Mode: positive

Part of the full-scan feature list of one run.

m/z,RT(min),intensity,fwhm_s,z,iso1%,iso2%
580.563,17.12,1.9e2,12,-,-,-
527.433,17.12,1.7e2,5,-,-,-
585.489,17.12,1.6e2,6,-,-,-
606.570,17.13,2.3e2,6,-,-,-
646.598,17.13,1.8e2,9,-,-,-
702.542,17.13,1.6e2,14,1,64,-
528.413,17.14,2.7e2,136,-,-,-
556.448,17.14,1.9e2,20,-,-,-
555.463,17.14,1.6e2,4,-,-,-
584.489,17.14,1.6e2,7,-,-,-
482.407,17.15,2.3e2,13,-,-,-
618.559,17.15,2.1e2,3,-,-,-
562.503,17.15,1.9e2,11,-,-,-
547.477,17.15,1.7e2,6,-,-,-
438.377,17.15,1.6e2,43,-,-,-
357.259,17.15,1.6e2,12,-,-,-
580.544,17.16,2.2e2,5,-,-,-
573.467,17.16,2.2e2,37,-,-,-
615.509,17.16,1.7e2,14,-,-,-
563.481,17.17,3.0e2,9,-,-,-
593.531,17.17,1.9e2,6,-,-,-
634.599,17.17,1.7e2,7,-,-,-
588.518,17.17,1.6e2,6,-,-,-
560.486,17.17,1.6e2,19,-,-,-
559.466,17.17,1.6e2,7,-,-,-
594.545,17.17,2.7e2,6,-,-,-
503.413,17.17,2.1e2,10,-,-,-
536.492,17.17,2.0e2,24,-,-,-
567.501,17.17,1.9e2,3,-,-,-
449.373,17.17,1.9e2,9,-,-,-
467.419,17.17,1.7e2,10,-,-,-
510.469,17.17,1.7e2,8,-,-,-
441.359,17.17,1.7e2,5,-,-,-
459.348,17.17,1.6e2,4,-,-,-
564.506,17.18,2.4e2,5,-,-,-
572.451,17.18,2.4e2,17,-,-,-
566.530,17.18,2.3e2,6,-,-,-
586.481,17.18,1.9e2,26,-,-,-
621.559,17.18,1.6e2,6,-,-,-
485.381,17.19,1.9e2,39,1,43,-
482.411,17.20,2.2e2,7,-,-,-
548.484,17.20,1.9e2,11,-,-,-
519.450,17.20,1.8e2,58,-,-,-
396.330,17.20,1.6e2,69,-,-,-
560.494,17.20,1.6e2,5,-,-,-
440.358,17.21,2.6e2,84,-,-,-
517.432,17.21,2.1e2,36,-,-,-
501.405,17.21,1.7e2,33,-,-,-
481.433,17.21,1.6e2,23,-,-,-
509.463,17.21,1.6e2,25,-,-,-
484.382,17.22,3.0e2,93,-,-,-
574.497,17.22,1.7e2,3,-,-,-
603.514,17.22,1.6e2,5,-,-,-
527.427,17.22,1.7e2,10,-,-,-
613.508,17.22,1.6e2,7,-,-,-
600.496,17.23,2.1e2,30,-,-,-
634.592,17.23,1.8e2,8,-,-,-
508.455,17.23,1.6e2,4,-,-,-
604.540,17.24,2.0e2,4,-,-,-
618.557,17.24,2.0e2,7,-,-,-
535.476,17.25,1.9e2,11,-,-,-
533.467,17.25,1.8e2,16,-,-,-
512.412,17.25,1.6e2,19,-,-,-
467.411,17.25,1.6e2,7,-,-,-
445.325,17.26,2.1e2,121,-,-,-
590.532,17.26,2.0e2,9,-,-,-
656.552,17.26,1.8e2,12,-,-,-
614.500,17.27,2.3e2,12,-,-,-
556.452,17.27,1.9e2,3,-,-,-
569.479,17.27,1.9e2,6,-,-,-
423.347,17.27,1.7e2,6,-,-,-
638.604,17.27,1.7e2,5,-,-,-
588.516,17.27,1.6e2,16,-,-,-
563.490,17.28,2.1e2,3,-,-,-
549.480,17.28,2.0e2,7,-,-,-
557.461,17.28,1.8e2,18,-,-,-
522.478,17.28,1.6e2,10,-,-,-
564.516,17.28,2.3e2,10,-,-,-
526.431,17.28,2.1e2,10,-,-,-
617.512,17.28,2.0e2,12,-,-,-
419.320,17.28,1.9e2,19,-,-,-
475.392,17.28,1.9e2,17,-,-,-
587.492,17.28,1.7e2,4,-,-,-
552.517,17.29,2.1e2,5,-,-,-
565.496,17.29,1.9e2,7,-,-,-
509.460,17.29,1.7e2,8,-,-,-
545.458,17.29,1.6e2,4,-,-,-
636.610,17.30,1.7e2,6,-,-,-
607.549,17.30,1.7e2,5,-,-,-
579.510,17.31,1.9e2,12,-,-,-
593.525,17.31,1.9e2,7,-,-,-
542.437,17.31,1.9e2,20,-,-,-
441.361,17.31,1.6e2,4,-,-,-
550.510,17.32,1.9e2,7,-,-,-
608.586,17.33,2.2e2,4,-,-,-
526.427,17.33,1.8e2,7,-,-,-
594.572,17.33,1.8e2,5,-,-,-
648.608,17.33,1.6e2,11,-,-,-
608.574,17.34,2.0e2,6,-,-,-
605.531,17.34,1.9e2,5,-,-,-
576.517,17.34,1.9e2,6,-,-,-
483.412,17.34,1.8e2,3,-,-,-
560.487,17.34,1.7e2,4,-,-,-
484.386,17.35,2.8e2,4,-,-,-
580.547,17.35,2.1e2,3,-,-,-
509.467,17.35,1.8e2,5,-,-,-
694.497,17.36,2.5e2,7,-,-,-
623.557,17.36,1.7e2,4,-,-,-
459.347,17.36,1.7e2,4,-,-,-
763.515,17.37,4.2e2,7,-,-,-
552.518,17.37,2.0e2,7,-,-,-
583.482,17.37,1.7e2,25,-,-,-
562.501,17.37,1.7e2,2,-,-,-
764.534,17.38,4.6e2,6,1,50,-
750.522,17.38,3.4e2,6,1,62,20
663.459,17.38,2.7e2,8,1,55,-
708.513,17.38,2.5e2,6,-,-,-
482.416,17.38,2.1e2,25,-,-,-
578.535,17.38,2.0e2,5,-,-,-
493.429,17.38,2.0e2,6,-,-,-
525.458,17.38,1.7e2,2,-,-,-
491.420,17.39,2.0e2,25,-,-,-
498.398,17.39,1.8e2,24,-,-,-
535.479,17.39,1.7e2,13,-,-,-
628.533,17.39,1.6e2,5,-,-,-
573.470,17.39,2.3e2,17,-,-,-
467.417,17.39,1.6e2,18,-,-,-
572.461,17.40,2.5e2,8,-,-,-
562.509,17.40,1.7e2,2,-,-,-
591.520,17.41,1.8e2,7,-,-,-
618.556,17.42,1.9e2,4,-,-,-
551.484,17.42,1.9e2,5,-,-,-
658.514,17.42,1.7e2,8,-,-,-
547.482,17.42,1.6e2,4,-,-,-
496.438,17.43,1.7e2,8,-,-,-
562.501,17.44,1.9e2,8,-,-,-
580.556,17.44,1.9e2,9,-,-,-
496.446,17.44,1.8e2,10,-,-,-
590.527,17.44,1.9e2,5,-,-,-
644.550,17.44,1.9e2,10,-,-,-
556.454,17.44,1.8e2,10,-,-,-
585.486,17.44,1.7e2,15,-,-,-
612.531,17.44,1.7e2,11,-,-,-
579.510,17.44,1.7e2,3,-,-,-
630.539,17.45,1.8e2,10,-,-,-
614.501,17.46,2.3e2,26,-,-,-
605.528,17.46,2.1e2,3,-,-,-
563.493,17.46,1.8e2,11,-,-,-
545.465,17.46,1.8e2,16,-,-,-
646.590,17.46,1.7e2,7,-,-,-
584.490,17.46,1.6e2,10,-,-,-
816.639,17.47,2.1e2,7,1,55,26
566.536,17.48,2.0e2,5,-,-,-
538.513,17.48,1.7e2,13,-,-,-
621.554,17.48,1.7e2,12,-,-,-
772.609,17.49,2.5e2,5,1,48,-
590.536,17.49,1.9e2,17,-,-,-
503.421,17.49,1.9e2,5,-,-,-
700.593,17.49,1.8e2,16,-,-,-
592.552,17.50,2.1e2,17,-,-,-
574.497,17.50,1.8e2,5,-,-,-
517.436,17.50,1.9e2,4,-,-,-
543.450,17.50,1.7e2,7,-,-,-
585.493,17.50,1.6e2,5,-,-,-
728.588,17.51,3.0e2,5,1,50,-
607.539,17.51,1.8e2,6,-,-,-
556.451,17.51,1.7e2,4,-,-,-
603.516,17.51,1.6e2,15,-,-,-
484.383,17.52,2.8e2,26,-,-,-
758.220,17.52,2.0e2,12,1,75,68
550.505,17.52,2.0e2,21,-,-,-
699.587,17.52,1.6e2,7,-,-,-
547.476,17.52,1.6e2,5,-,-,-
684.561,17.53,3.4e2,5,-,-,-
551.491,17.53,2.0e2,7,-,-,-
549.496,17.53,1.7e2,15,-,-,-
684.200,17.54,6.4e2,8,-,-,-
600.496,17.54,2.0e2,7,-,-,-
699.217,17.54,1.8e2,8,-,-,-
640.535,17.55,2.7e2,5,1,67,-
698.216,17.55,2.2e2,12,-,-,-
634.588,17.55,1.9e2,9,-,-,-
604.552,17.55,1.9e2,23,-,-,-
495.439,17.55,1.6e2,5,-,-,-
686.200,17.55,3.5e2,9,1,50,27
526.431,17.55,1.9e2,12,-,-,-
685.200,17.56,4.2e2,8,-,-,-
606.561,17.56,2.4e2,5,-,-,-
597.501,17.56,1.9e2,19,-,-,-
628.529,17.56,1.6e2,9,-,-,-
596.509,17.57,2.6e2,6,-,-,-
594.556,17.57,2.2e2,9,-,-,-
553.483,17.57,1.9e2,3,-,-,-
601.488,17.58,2.2e2,4,-,-,-
578.534,17.58,2.1e2,19,-,-,-
617.505,17.58,2.0e2,14,-,-,-
548.489,17.58,1.7e2,12,-,-,-
588.508,17.58,1.6e2,6,-,-,-
698.590,17.58,1.6e2,22,-,-,-
557.457,17.59,2.3e2,14,-,-,-
